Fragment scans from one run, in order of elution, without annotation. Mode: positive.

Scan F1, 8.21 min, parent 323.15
(157.1017, 240)
(159.1173, 263)
(161.0964, 225)
(185.0961, 267)
(189.0907, 244)
(203.1068, 517)
(217.1228, 286)
(231.1019, 432)
(245.1174, 525)
(259.1681, 256)
(263.1278, 325)
(291.1227, 341)
(305.1743, 345)
(323.1464, 1000)

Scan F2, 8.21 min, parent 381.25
(81.0701, 156)
(93.0700, 143)
(105.0700, 106)
(107.0855, 107)
(121.0650, 109)
(121.1012, 103)
(133.1014, 103)
(177.1273, 141)
(201.1277, 103)
(229.1218, 98)
(271.1332, 139)
(289.1428, 101)
(303.1591, 119)
(381.2466, 1000)

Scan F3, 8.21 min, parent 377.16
(171.1171, 112)
(229.1225, 104)
(271.1347, 97)
(271.1687, 96)
(285.1117, 115)
(299.1274, 97)
(299.1635, 157)
(313.1800, 97)
(317.1379, 108)
(327.1587, 123)
(345.1329, 123)
(345.1717, 140)
(359.1861, 154)
(377.1572, 1000)

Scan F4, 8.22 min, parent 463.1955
(119.0857, 82)
(145.1014, 62)
(157.1013, 75)
(171.1169, 59)
(209.1334, 58)
(223.1127, 58)
(227.1075, 70)
(311.1282, 59)
(325.1446, 73)
(367.1907, 58)
(385.1643, 83)
(431.1665, 120)
(447.3474, 96)
(463.1988, 1000)

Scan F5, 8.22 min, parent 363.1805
(225.1279, 183)
(229.1228, 271)
(243.1380, 226)
(257.1530, 223)
(271.1334, 262)
(271.1695, 190)
(285.1483, 322)
(299.1640, 267)
(303.1230, 206)
(303.1586, 241)
(317.1750, 367)
(331.1542, 294)
(345.1700, 338)
(363.1795, 1000)

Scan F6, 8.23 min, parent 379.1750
(133.1013, 199)
(171.1167, 188)
(199.1118, 188)
(241.1224, 239)
(255.1385, 197)
(259.1325, 225)
(269.1183, 192)
(273.1487, 211)
(287.1277, 261)
(301.1430, 317)
(319.1543, 238)
(329.1379, 180)
(347.1496, 262)
(379.1743, 1000)

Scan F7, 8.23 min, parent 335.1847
(157.1013, 62)
(177.0912, 76)
(215.1074, 79)
(215.1434, 91)
(219.1019, 84)
(243.1019, 59)
(243.1381, 73)
(247.0966, 157)
(275.1273, 75)
(285.1477, 85)
(289.1789, 69)
(303.1584, 1000)
(317.1743, 61)
(335.1845, 681)

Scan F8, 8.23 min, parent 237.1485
(107.0855, 60)
(137.0963, 117)
(149.1327, 90)
(159.1170, 91)
(161.0963, 79)
(173.1326, 104)
(177.0912, 75)
(177.1275, 120)
(179.1068, 1000)
(191.1430, 83)
(205.1224, 96)
(219.1383, 114)
(223.1333, 56)
(237.1485, 509)

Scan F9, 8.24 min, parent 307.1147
(145.1013, 169)
(159.1167, 176)
(173.0965, 216)
(187.1118, 238)
(201.1276, 163)
(205.1224, 180)
(215.1070, 169)
(229.1225, 219)
(247.1326, 312)
(261.1475, 151)
(275.1277, 202)
(289.1442, 154)
(289.1794, 226)
(307.1150, 1000)

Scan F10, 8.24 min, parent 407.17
(241.1230, 124)
(255.1376, 97)
(269.1180, 134)
(269.1519, 114)
(283.1328, 97)
(297.1479, 107)
(301.1424, 96)
(311.1637, 93)
(315.1216, 94)
(315.1590, 109)
(329.1752, 140)
(347.1479, 91)
(375.1408, 146)
(407.1681, 1000)

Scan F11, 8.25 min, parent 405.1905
(107.0856, 142)
(119.0857, 132)
(121.1012, 143)
(145.1012, 119)
(253.1222, 135)
(267.1382, 194)
(285.1482, 131)
(299.1637, 141)
(313.1428, 191)
(327.1583, 150)
(355.1541, 123)
(373.1665, 178)
(387.1780, 172)
(405.1906, 1000)

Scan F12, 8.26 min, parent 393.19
(107.0855, 293)
(157.1014, 330)
(227.1071, 318)
(241.1220, 464)
(255.1386, 495)
(269.1541, 303)
(283.1328, 382)
(297.1483, 349)
(301.1427, 459)
(315.1589, 591)
(343.1543, 360)
(361.1652, 468)
(375.1783, 434)
(393.1916, 1000)

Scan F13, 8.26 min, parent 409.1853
(95.0492, 512)
(199.1117, 508)
(215.1069, 514)
(229.1228, 662)
(253.1235, 500)
(257.1173, 622)
(271.1327, 771)
(285.1486, 499)
(299.1277, 741)
(317.1388, 875)
(331.1538, 803)
(335.1477, 519)
(349.1657, 540)
(377.1595, 1000)

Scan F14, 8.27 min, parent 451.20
(119.0858, 101)
(173.0964, 88)
(239.1066, 89)
(253.1227, 104)
(271.1331, 82)
(281.1164, 88)
(313.1429, 128)
(341.1385, 94)
(355.1546, 92)
(359.1497, 85)
(373.1655, 82)
(419.1689, 122)
(447.3481, 95)
(451.2050, 1000)

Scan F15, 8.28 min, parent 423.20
(215.1071, 943)
(229.1232, 641)
(243.1379, 643)
(257.1170, 659)
(267.1378, 854)
(285.1126, 673)
(285.1493, 878)
(299.1276, 690)
(313.1432, 815)
(327.1592, 968)
(345.1703, 1000)
(373.1653, 813)
(391.1296, 710)
(391.1828, 824)

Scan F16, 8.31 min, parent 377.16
(147.0807, 88)
(211.1120, 91)
(243.1382, 211)
(257.1169, 101)
(271.1685, 95)
(281.1530, 91)
(285.1477, 125)
(299.1276, 108)
(299.1635, 175)
(317.1381, 88)
(327.1585, 91)
(345.1699, 93)
(359.1859, 129)
(377.1563, 1000)

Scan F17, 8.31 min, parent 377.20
(147.0806, 373)
(229.1223, 377)
(243.1383, 756)
(257.1181, 462)
(271.1321, 407)
(285.1112, 416)
(285.1473, 407)
(299.1625, 524)
(317.1373, 380)
(327.1581, 421)
(345.1335, 369)
(345.1716, 372)
(359.1852, 419)
(377.1956, 1000)

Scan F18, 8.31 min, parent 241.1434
(107.0856, 334)
(119.0856, 178)
(121.1012, 1000)
(123.0805, 145)
(125.0962, 420)
(135.1169, 978)
(145.1013, 148)
(159.1170, 155)
(163.1118, 491)
(177.1275, 231)
(181.1225, 343)
(205.1225, 550)
(223.1329, 389)
(241.1431, 629)

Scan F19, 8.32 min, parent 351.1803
(157.1010, 497)
(161.1331, 436)
(203.1062, 526)
(213.1268, 446)
(231.1021, 448)
(231.1378, 541)
(245.1172, 440)
(245.1535, 444)
(259.1305, 471)
(273.1485, 658)
(291.1588, 446)
(319.1547, 447)
(333.1700, 628)
(351.1799, 1000)

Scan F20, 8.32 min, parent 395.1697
(215.1068, 204)
(229.1222, 174)
(243.1018, 155)
(257.1171, 160)
(285.1129, 150)
(285.1494, 138)
(299.1649, 138)
(303.1231, 163)
(317.1390, 133)
(317.1763, 141)
(335.1512, 137)
(345.1716, 138)
(363.1432, 186)
(395.1701, 1000)

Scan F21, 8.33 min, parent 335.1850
(159.1172, 197)
(187.1127, 227)
(215.1071, 333)
(215.1430, 216)
(229.1221, 273)
(243.1382, 194)
(257.1536, 258)
(275.1284, 300)
(275.1642, 212)
(289.1797, 243)
(303.1227, 213)
(303.1588, 581)
(317.1749, 381)
(335.1846, 1000)

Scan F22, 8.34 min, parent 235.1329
(105.0699, 88)
(119.0856, 96)
(133.1014, 167)
(137.0963, 369)
(147.0805, 130)
(147.1168, 85)
(161.0963, 404)
(165.0911, 120)
(175.0756, 97)
(175.1120, 247)
(189.1278, 111)
(203.1067, 302)
(207.1381, 714)
(235.1330, 1000)

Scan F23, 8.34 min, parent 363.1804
(157.1013, 175)
(225.1275, 189)
(229.1217, 208)
(239.1431, 196)
(243.1383, 256)
(257.1544, 231)
(271.1331, 271)
(285.1483, 326)
(299.1643, 188)
(303.1591, 231)
(317.1747, 199)
(331.1542, 238)
(345.1700, 259)
(363.1794, 1000)

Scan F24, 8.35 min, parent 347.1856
(145.1011, 179)
(185.0959, 177)
(199.1114, 203)
(227.1068, 271)
(241.1227, 262)
(241.1580, 194)
(269.1533, 298)
(283.1695, 245)
(287.1283, 240)
(287.1639, 288)
(301.1793, 238)
(311.1635, 220)
(329.1748, 464)
(347.1849, 1000)

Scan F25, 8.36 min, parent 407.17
(227.1065, 96)
(241.1209, 87)
(269.1191, 92)
(269.1502, 77)
(297.1475, 71)
(311.1633, 78)
(315.1206, 72)
(315.1587, 76)
(329.1367, 81)
(329.1742, 113)
(347.1479, 80)
(375.1409, 120)
(375.1834, 79)
(407.1670, 1000)

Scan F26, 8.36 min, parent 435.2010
(145.1013, 113)
(241.1224, 110)
(255.1381, 110)
(297.1479, 155)
(311.1648, 101)
(315.1591, 90)
(325.1450, 134)
(339.1591, 92)
(343.1552, 129)
(357.1696, 135)
(385.1647, 95)
(403.1795, 148)
(417.1885, 94)
(435.2036, 1000)

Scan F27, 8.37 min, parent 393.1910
(241.1230, 359)
(255.1010, 226)
(255.1387, 287)
(273.1478, 250)
(283.1324, 267)
(287.1638, 235)
(297.1481, 251)
(301.1432, 318)
(315.1590, 312)
(333.1696, 262)
(343.1547, 240)
(361.1649, 313)
(375.1823, 281)
(393.1917, 1000)

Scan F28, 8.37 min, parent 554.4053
(95.0856, 59)
(107.0857, 27)
(156.1022, 110)
(238.1800, 70)
(294.2064, 44)
(312.2167, 116)
(426.3357, 25)
(444.3474, 85)
(462.3585, 80)
(480.3687, 58)
(500.3748, 55)
(518.3845, 169)
(536.3950, 217)
(554.4059, 1000)

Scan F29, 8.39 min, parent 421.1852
(109.1015, 73)
(119.0858, 73)
(241.1219, 89)
(255.1017, 71)
(255.1388, 76)
(269.1172, 73)
(283.1329, 116)
(301.1436, 92)
(311.1281, 73)
(329.1385, 94)
(343.1545, 98)
(361.1653, 100)
(389.1571, 118)
(421.1841, 1000)

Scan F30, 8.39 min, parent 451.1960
(161.0963, 750)
(163.0755, 785)
(173.0968, 772)
(211.1121, 796)
(271.1335, 783)
(299.1274, 968)
(313.1430, 815)
(327.1591, 828)
(341.1384, 816)
(355.1538, 765)
(359.1485, 780)
(401.1605, 784)
(419.1721, 1000)
(447.3481, 962)

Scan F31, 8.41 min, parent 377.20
(173.0959, 432)
(211.1122, 277)
(225.1273, 267)
(257.1158, 257)
(285.1483, 307)
(299.1638, 468)
(317.1409, 316)
(317.1730, 284)
(331.1911, 277)
(341.1755, 366)
(345.1336, 310)
(345.1712, 284)
(359.1931, 489)
(377.1969, 1000)

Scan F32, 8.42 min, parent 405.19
(171.1170, 101)
(197.1326, 103)
(253.1227, 111)
(267.1370, 128)
(281.1529, 109)
(285.1485, 121)
(295.1327, 125)
(299.1636, 132)
(313.1431, 135)
(327.1586, 180)
(345.1693, 144)
(373.1656, 184)
(387.1752, 119)
(405.1900, 1000)

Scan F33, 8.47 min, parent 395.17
(187.1115, 124)
(215.1077, 148)
(229.1229, 134)
(243.1023, 193)
(257.1165, 158)
(275.1288, 119)
(285.1123, 157)
(289.1443, 130)
(303.1225, 149)
(317.1396, 155)
(317.1758, 132)
(335.1497, 143)
(363.1440, 204)
(395.1691, 1000)

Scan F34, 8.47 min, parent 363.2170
(115.0755, 535)
(143.0704, 1000)
(187.1117, 46)
(203.1431, 95)
(247.1329, 61)
(271.1670, 50)
(275.1278, 127)
(285.1483, 51)
(303.1589, 49)
(313.1798, 81)
(331.1907, 145)
(345.1699, 51)
(345.2072, 44)
(363.2177, 485)

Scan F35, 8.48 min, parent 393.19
(171.1166, 257)
(213.1273, 290)
(227.1081, 248)
(241.1232, 309)
(255.1381, 304)
(283.1328, 287)
(297.1484, 254)
(301.1431, 307)
(315.1584, 431)
(333.1705, 262)
(343.1545, 245)
(361.1650, 379)
(375.1815, 247)
(393.1914, 1000)

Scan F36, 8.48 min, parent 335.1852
(95.0492, 52)
(119.0857, 57)
(133.1013, 59)
(145.1013, 54)
(155.0705, 266)
(161.0963, 126)
(173.0966, 52)
(215.1072, 55)
(257.1182, 50)
(257.1535, 57)
(279.1228, 96)
(303.1583, 51)
(317.1740, 85)
(335.1844, 1000)

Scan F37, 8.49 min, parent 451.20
(119.0857, 70)
(133.1013, 70)
(173.0963, 72)
(203.1069, 64)
(253.1221, 65)
(281.1172, 63)
(295.1329, 64)
(313.1434, 72)
(341.1386, 101)
(373.1645, 64)
(391.1758, 69)
(419.1701, 70)
(447.3458, 66)
(451.2033, 1000)

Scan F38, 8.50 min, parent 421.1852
(171.1171, 65)
(213.1278, 65)
(241.1228, 89)
(269.1177, 72)
(283.1326, 97)
(287.1278, 72)
(311.1274, 83)
(311.1648, 70)
(315.1594, 69)
(329.1381, 80)
(343.1542, 88)
(371.1498, 72)
(389.1588, 139)
(421.1880, 1000)

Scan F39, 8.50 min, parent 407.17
(157.1020, 83)
(241.1224, 92)
(269.1156, 87)
(269.1538, 85)
(283.1311, 88)
(297.1461, 109)
(301.1420, 87)
(315.1205, 96)
(329.1367, 104)
(329.1693, 106)
(347.1472, 109)
(375.1398, 143)
(375.1810, 91)
(407.1653, 1000)

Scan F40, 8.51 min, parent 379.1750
(157.1012, 167)
(171.1171, 176)
(199.1122, 166)
(213.1273, 163)
(227.1072, 176)
(241.1225, 205)
(259.1324, 156)
(269.1176, 143)
(273.1484, 165)
(287.1277, 253)
(301.1428, 272)
(319.1535, 166)
(347.1496, 261)
(379.1739, 1000)

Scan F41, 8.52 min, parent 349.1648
(119.0856, 157)
(145.1010, 159)
(183.1175, 151)
(229.1227, 214)
(243.1386, 235)
(257.1178, 179)
(271.1346, 175)
(271.1679, 156)
(289.1432, 207)
(313.1796, 151)
(317.1380, 184)
(331.1535, 172)
(331.1906, 229)
(349.1631, 1000)

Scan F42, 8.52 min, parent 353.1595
(109.0644, 157)
(145.1015, 169)
(173.0964, 206)
(187.1121, 173)
(201.0908, 206)
(215.1071, 212)
(233.1168, 238)
(247.1324, 177)
(261.1105, 257)
(275.1315, 174)
(275.1618, 197)
(293.1385, 199)
(321.1328, 229)
(353.1581, 1000)

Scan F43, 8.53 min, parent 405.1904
(93.0701, 108)
(107.0857, 120)
(119.0854, 125)
(145.1013, 110)
(225.1278, 107)
(267.1387, 134)
(285.1485, 113)
(295.1326, 119)
(313.1432, 122)
(327.1589, 136)
(345.1695, 144)
(373.1654, 160)
(387.1747, 116)
(405.1901, 1000)

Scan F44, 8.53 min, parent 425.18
(109.0650, 119)
(133.1007, 109)
(157.1011, 126)
(173.0968, 106)
(241.1224, 98)
(245.1177, 87)
(273.1123, 111)
(287.1279, 102)
(315.1231, 98)
(315.1590, 137)
(333.1349, 107)
(347.1869, 86)
(365.1603, 101)
(425.1807, 1000)

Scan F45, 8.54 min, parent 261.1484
(145.1012, 51)
(159.0805, 30)
(159.1170, 67)
(161.0964, 73)
(173.0963, 44)
(173.1327, 48)
(183.1170, 46)
(187.0766, 29)
(187.1119, 449)
(201.0910, 36)
(201.1275, 175)
(229.1218, 31)
(243.1379, 26)
(261.1487, 1000)

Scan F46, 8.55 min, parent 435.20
(109.0649, 619)
(241.1222, 564)
(255.1387, 635)
(279.1374, 560)
(283.1328, 592)
(297.1479, 1000)
(311.1276, 564)
(311.1646, 666)
(315.1585, 748)
(325.1430, 736)
(343.1532, 579)
(357.1700, 707)
(385.1653, 663)
(403.1750, 964)

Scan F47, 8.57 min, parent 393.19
(113.0597, 348)
(213.1272, 260)
(241.1229, 274)
(255.1391, 373)
(269.1530, 253)
(273.1491, 263)
(283.1326, 386)
(301.1433, 339)
(315.1580, 417)
(333.1701, 281)
(343.1537, 266)
(361.1670, 386)
(375.1805, 315)
(393.1912, 1000)

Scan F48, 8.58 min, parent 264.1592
(91.0543, 67)
(105.0700, 259)
(119.0857, 103)
(133.1013, 1000)
(147.0806, 46)
(147.1170, 193)
(157.1012, 101)
(162.0912, 287)
(175.1119, 261)
(178.0863, 54)
(190.1225, 193)
(204.1385, 303)
(232.1333, 521)
(264.1606, 217)

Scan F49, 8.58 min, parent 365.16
(159.1172, 161)
(185.0964, 124)
(199.1122, 128)
(227.1081, 110)
(245.1171, 116)
(259.1329, 108)
(273.1129, 131)
(287.1275, 112)
(287.1633, 161)
(305.1378, 111)
(315.1582, 107)
(333.1693, 135)
(347.1851, 227)
(365.1572, 1000)

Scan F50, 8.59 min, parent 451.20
(81.0700, 67)
(105.0698, 66)
(119.0856, 76)
(135.0806, 81)
(157.1013, 77)
(173.0961, 71)
(299.1275, 77)
(313.1429, 103)
(341.1388, 74)
(359.1492, 67)
(401.1584, 77)
(419.1701, 84)
(447.3464, 83)
(451.2030, 1000)

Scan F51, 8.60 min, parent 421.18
(107.0860, 604)
(145.1019, 612)
(223.1130, 651)
(227.1082, 670)
(241.1241, 603)
(255.1394, 622)
(269.1189, 729)
(283.1341, 697)
(311.1287, 913)
(315.1607, 666)
(329.1404, 767)
(343.1560, 878)
(389.1555, 1000)
(403.1772, 627)

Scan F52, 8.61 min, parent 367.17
(115.0754, 959)
(145.1014, 570)
(173.0967, 588)
(187.1116, 675)
(191.1065, 547)
(229.1222, 1000)
(243.1385, 581)
(247.1334, 609)
(257.1183, 821)
(275.1289, 998)
(289.1445, 704)
(307.1545, 559)
(317.1375, 650)
(335.1497, 726)

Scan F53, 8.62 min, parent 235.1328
(105.0698, 122)
(119.0857, 148)
(133.1012, 315)
(135.0804, 118)
(147.1168, 151)
(157.1015, 132)
(161.0962, 793)
(175.1119, 1000)
(189.1273, 113)
(193.1225, 96)
(203.1067, 432)
(207.1382, 92)
(217.1223, 110)
(235.1326, 789)

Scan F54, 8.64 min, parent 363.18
(121.1015, 188)
(171.1166, 179)
(229.1224, 189)
(239.1429, 172)
(243.1385, 223)
(257.1526, 214)
(271.1329, 224)
(271.1677, 212)
(285.1485, 363)
(303.1589, 268)
(313.1428, 178)
(331.1541, 238)
(345.1696, 280)
(363.1792, 1000)

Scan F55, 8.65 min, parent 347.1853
(145.1013, 206)
(157.1011, 200)
(171.1167, 215)
(227.1078, 239)
(227.1425, 190)
(241.1221, 188)
(269.1526, 207)
(283.1684, 202)
(287.1282, 238)
(287.1643, 298)
(315.1227, 200)
(315.1589, 298)
(329.1747, 418)
(347.1849, 1000)

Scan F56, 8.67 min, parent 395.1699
(133.1010, 96)
(201.1276, 89)
(215.1073, 123)
(229.1226, 106)
(243.1020, 87)
(243.1380, 94)
(257.1168, 134)
(285.1114, 97)
(285.1476, 96)
(303.1218, 127)
(317.1381, 101)
(317.1745, 87)
(363.1431, 140)
(395.1682, 1000)

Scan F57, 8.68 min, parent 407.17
(107.0855, 91)
(227.1073, 103)
(241.1222, 95)
(255.1014, 87)
(287.1270, 92)
(297.1476, 98)
(315.1218, 88)
(329.1378, 97)
(329.1755, 131)
(347.1489, 92)
(357.1696, 107)
(375.1409, 127)
(389.1980, 96)
(407.1677, 1000)

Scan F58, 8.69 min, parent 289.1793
(109.0649, 231)
(119.0858, 222)
(133.1015, 256)
(151.0755, 939)
(157.1012, 218)
(159.1174, 210)
(185.1325, 218)
(187.1118, 246)
(229.1215, 437)
(229.1582, 249)
(243.1386, 238)
(271.1322, 213)
(271.1690, 500)
(289.1794, 1000)

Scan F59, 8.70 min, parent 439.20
(93.0700, 166)
(199.1118, 178)
(241.1228, 192)
(269.1172, 181)
(287.1275, 207)
(297.1122, 165)
(301.1433, 161)
(315.1229, 165)
(319.1542, 169)
(329.1386, 255)
(347.1469, 244)
(361.1656, 171)
(407.1707, 182)
(439.2042, 1000)

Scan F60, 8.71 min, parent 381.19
(159.1165, 482)
(173.0959, 510)
(215.1068, 538)
(229.1222, 686)
(243.1377, 836)
(247.1332, 483)
(261.1106, 518)
(271.1323, 612)
(289.1065, 646)
(289.1429, 709)
(303.1583, 605)
(331.1535, 517)
(349.1674, 673)
(381.1906, 1000)

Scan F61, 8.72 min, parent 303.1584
(83.0857, 93)
(107.0856, 64)
(161.0600, 69)
(161.0962, 80)
(175.1121, 72)
(177.0549, 67)
(201.0911, 176)
(202.0989, 180)
(203.1067, 290)
(227.1070, 164)
(243.1381, 141)
(245.1172, 771)
(261.1485, 169)
(303.1584, 1000)

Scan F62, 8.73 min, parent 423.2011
(107.0855, 530)
(171.1173, 571)
(225.1274, 606)
(267.1381, 820)
(271.1326, 641)
(285.1490, 836)
(299.1278, 566)
(303.1593, 552)
(313.1432, 1000)
(331.1541, 718)
(345.1703, 719)
(355.2466, 878)
(373.1651, 669)
(391.1799, 773)

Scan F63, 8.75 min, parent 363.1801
(183.1169, 191)
(211.1130, 198)
(239.1430, 209)
(243.1382, 308)
(257.1181, 180)
(257.1531, 198)
(271.1324, 232)
(271.1671, 216)
(285.1480, 336)
(303.1584, 207)
(317.1748, 254)
(331.1537, 268)
(345.1707, 240)
(363.1792, 1000)

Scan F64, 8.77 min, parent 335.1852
(173.0961, 319)
(187.1124, 325)
(215.1078, 458)
(229.1225, 372)
(257.1169, 339)
(257.1538, 421)
(271.1693, 311)
(275.1286, 422)
(275.1625, 384)
(285.1481, 397)
(303.1220, 393)
(303.1589, 463)
(317.1750, 408)
(335.1848, 1000)

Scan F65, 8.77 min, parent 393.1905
(199.1120, 194)
(227.1069, 255)
(241.1223, 300)
(255.1382, 264)
(273.1485, 233)
(283.1327, 185)
(287.1276, 193)
(301.1431, 382)
(315.1587, 349)
(333.1705, 243)
(343.1546, 270)
(361.1654, 304)
(375.1795, 274)
(393.1900, 1000)

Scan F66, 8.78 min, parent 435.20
(93.0700, 524)
(119.0855, 496)
(121.1012, 495)
(145.1014, 547)
(159.0808, 572)
(189.0912, 533)
(237.1276, 495)
(255.1377, 529)
(269.1182, 500)
(283.1334, 639)
(297.1489, 562)
(325.1431, 521)
(357.1696, 658)
(403.1767, 1000)

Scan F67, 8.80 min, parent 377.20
(211.1126, 227)
(215.1075, 258)
(257.1548, 261)
(271.1306, 226)
(271.1681, 224)
(285.1124, 238)
(285.1485, 238)
(299.1638, 416)
(317.1387, 249)
(327.1588, 277)
(331.1904, 215)
(345.1706, 412)
(359.1856, 303)
(377.1964, 1000)

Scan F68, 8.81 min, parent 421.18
(121.1015, 70)
(241.1228, 81)
(269.1180, 77)
(283.1342, 94)
(301.1432, 69)
(311.1287, 83)
(325.1829, 70)
(329.1397, 115)
(343.1549, 109)
(343.1938, 76)
(361.1663, 81)
(371.1501, 68)
(389.1570, 130)
(421.1861, 1000)

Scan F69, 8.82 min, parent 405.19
(119.0859, 88)
(171.1172, 86)
(225.1278, 89)
(267.1378, 98)
(281.1533, 87)
(285.1490, 137)
(295.1324, 93)
(313.1433, 96)
(327.1581, 122)
(345.1706, 104)
(373.1649, 134)
(387.1789, 96)
(387.2183, 91)
(405.1897, 1000)

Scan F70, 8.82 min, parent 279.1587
(119.0856, 61)
(131.0854, 82)
(145.1013, 75)
(159.0807, 59)
(159.1171, 159)
(161.0963, 81)
(163.0756, 85)
(173.1326, 106)
(187.1120, 77)
(201.1274, 100)
(219.1383, 1000)
(247.1333, 90)
(261.1487, 63)
(279.1573, 630)

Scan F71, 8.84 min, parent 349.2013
(173.0965, 344)
(193.0862, 492)
(203.1067, 441)
(211.1483, 431)
(219.1019, 695)
(221.1168, 434)
(229.1228, 474)
(247.0961, 412)
(257.1537, 1000)
(275.1641, 440)
(285.1843, 545)
(313.1797, 454)
(331.1902, 714)
(349.2012, 919)

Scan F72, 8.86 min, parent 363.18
(157.1011, 134)
(183.1170, 135)
(225.1280, 163)
(229.1230, 145)
(243.1384, 219)
(257.1526, 201)
(271.1327, 158)
(285.1483, 230)
(285.1850, 133)
(303.1594, 245)
(313.1429, 156)
(331.1540, 266)
(345.1695, 209)
(363.1794, 1000)

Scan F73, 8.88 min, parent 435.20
(93.0701, 647)
(107.0855, 728)
(119.0859, 704)
(133.1014, 644)
(279.1385, 692)
(283.1324, 714)
(297.1479, 1000)
(315.1591, 739)
(325.1437, 751)
(343.1188, 718)
(343.1546, 783)
(357.1693, 964)
(375.1812, 688)
(403.1734, 970)

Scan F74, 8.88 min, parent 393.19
(175.0760, 173)
(199.1125, 192)
(213.1274, 167)
(241.1229, 225)
(255.1384, 247)
(273.1485, 203)
(283.1317, 183)
(301.1436, 202)
(315.1581, 268)
(333.1735, 159)
(343.1546, 170)
(361.1648, 232)
(375.1794, 191)
(393.1909, 1000)

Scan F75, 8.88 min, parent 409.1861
(215.1065, 165)
(229.1226, 201)
(239.1068, 159)
(243.1382, 168)
(257.1179, 233)
(271.1326, 165)
(289.1432, 162)
(299.1274, 214)
(317.1385, 176)
(331.1543, 159)
(359.1479, 158)
(373.1610, 175)
(377.1583, 255)
(409.1871, 1000)

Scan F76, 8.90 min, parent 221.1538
(119.0856, 185)
(121.1012, 418)
(123.0805, 190)
(133.1013, 122)
(135.1170, 139)
(147.0806, 120)
(147.1169, 524)
(161.1328, 266)
(163.1118, 382)
(165.0912, 261)
(171.1170, 146)
(179.1067, 156)
(189.1275, 670)
(221.1539, 1000)

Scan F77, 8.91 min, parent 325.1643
(151.0757, 63)
(187.1118, 46)
(197.0810, 1000)
(215.1071, 80)
(233.1173, 140)
(261.1108, 49)
(293.1379, 199)

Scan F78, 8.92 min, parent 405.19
(109.0650, 99)
(119.0858, 97)
(133.1013, 101)
(151.0753, 145)
(152.0791, 96)
(253.1228, 102)
(285.1486, 101)
(299.1641, 96)
(313.1427, 109)
(327.1593, 134)
(345.1695, 111)
(373.1633, 165)
(373.2021, 89)
(405.1896, 1000)

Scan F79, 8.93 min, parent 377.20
(211.1119, 246)
(239.1074, 246)
(257.1168, 262)
(257.1536, 250)
(285.1169, 295)
(285.1483, 276)
(299.1638, 448)
(317.1381, 340)
(317.1753, 298)
(327.1595, 254)
(345.1332, 275)
(345.1705, 447)
(359.1855, 317)
(377.1961, 1000)

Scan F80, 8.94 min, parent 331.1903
(109.1014, 260)
(111.1169, 182)
(157.1013, 141)
(159.0808, 193)
(185.0965, 164)
(211.1120, 183)
(229.1221, 146)
(243.1374, 140)
(253.1229, 152)
(271.1331, 210)
(271.1688, 130)
(285.1841, 178)
(313.1793, 318)
(331.1902, 1000)

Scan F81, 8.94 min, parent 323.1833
(105.0699, 94)
(157.1015, 93)
(189.0916, 97)
(203.1064, 141)
(217.0867, 95)
(217.1223, 96)
(231.1021, 167)
(231.1383, 102)
(245.1171, 118)
(245.1533, 99)
(263.1278, 117)
(291.1223, 138)
(305.1746, 95)
(323.1834, 1000)

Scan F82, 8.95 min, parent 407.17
(95.0855, 101)
(171.1174, 91)
(241.1229, 108)
(255.1375, 104)
(269.1170, 100)
(297.1476, 92)
(315.1588, 112)
(329.1744, 145)
(347.1479, 96)
(347.1854, 94)
(357.1701, 103)
(375.1372, 116)
(375.1841, 123)
(407.1676, 1000)

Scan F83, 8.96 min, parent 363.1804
(143.0704, 212)
(215.1059, 204)
(229.1232, 240)
(243.1389, 293)
(257.1538, 221)
(271.1327, 225)
(271.1685, 219)
(285.1483, 312)
(303.1589, 246)
(317.1748, 201)
(331.1538, 271)
(345.1742, 215)
(345.2036, 214)
(363.1793, 1000)

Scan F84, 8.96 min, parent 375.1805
(119.0857, 96)
(159.0808, 87)
(183.1169, 86)
(237.1270, 124)
(255.1387, 150)
(265.1219, 94)
(283.1333, 96)
(297.1484, 178)
(315.1594, 151)
(329.1740, 131)
(343.1544, 155)
(357.1675, 141)
(357.2068, 104)
(375.1791, 1000)

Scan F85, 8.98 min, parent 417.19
(109.1011, 66)
(119.0857, 82)
(133.1016, 88)
(137.0598, 67)
(145.1015, 79)
(149.0964, 63)
(157.1016, 84)
(159.1174, 66)
(173.0962, 71)
(183.1170, 79)
(339.1959, 64)
(357.1711, 77)
(385.1641, 101)
(417.1894, 1000)

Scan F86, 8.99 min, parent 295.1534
(115.0756, 79)
(133.1011, 81)
(143.0711, 85)
(157.1014, 80)
(175.1124, 87)
(189.1278, 80)
(203.1064, 108)
(207.1009, 76)
(217.1224, 136)
(235.1329, 199)
(249.1485, 274)
(263.1277, 211)
(277.1440, 79)
(295.1515, 1000)

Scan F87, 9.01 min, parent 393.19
(171.1169, 182)
(213.1272, 200)
(227.1080, 193)
(241.1220, 246)
(255.1379, 235)
(259.1327, 242)
(269.1532, 189)
(273.1483, 214)
(283.1323, 286)
(301.1428, 233)
(315.1584, 210)
(333.1693, 194)
(361.1650, 281)
(393.1902, 1000)

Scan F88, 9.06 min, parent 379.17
(157.1015, 168)
(199.1121, 218)
(205.0860, 197)
(213.1272, 184)
(227.1067, 166)
(241.1226, 214)
(259.1331, 193)
(269.1178, 174)
(287.1281, 226)
(301.1438, 190)
(301.1804, 202)
(319.1549, 205)
(347.1496, 169)
(379.1743, 1000)

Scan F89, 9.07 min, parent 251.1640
(93.0700, 310)
(107.0856, 371)
(121.1013, 345)
(131.0856, 354)
(145.1013, 302)
(149.0964, 746)
(149.1328, 448)
(173.1326, 1000)
(177.1275, 370)
(191.1067, 526)
(191.1431, 686)
(219.1381, 453)
(233.1540, 299)
(251.1635, 868)

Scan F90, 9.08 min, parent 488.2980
(95.0858, 40)
(107.0858, 43)
(159.0802, 37)
(189.0909, 37)
(205.1223, 38)
(315.1225, 37)
(329.1378, 39)
(347.1500, 48)
(361.1656, 40)
(375.1428, 42)
(379.1758, 40)
(407.1689, 44)
(447.3500, 43)
(488.2979, 1000)

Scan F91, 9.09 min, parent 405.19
(81.0701, 77)
(107.0857, 90)
(157.1019, 71)
(225.1274, 71)
(239.1433, 71)
(267.1376, 100)
(285.1477, 95)
(313.1433, 92)
(327.1585, 82)
(345.1694, 106)
(355.1532, 84)
(373.1643, 146)
(387.1787, 94)
(405.1893, 1000)

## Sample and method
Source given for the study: environmental samples
Instrument: Q Exactive
Material: seawater dissolved organic matter
Method: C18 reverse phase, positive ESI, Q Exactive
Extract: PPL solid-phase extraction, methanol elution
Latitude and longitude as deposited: 34.85 N, 121.52 W
Dataset: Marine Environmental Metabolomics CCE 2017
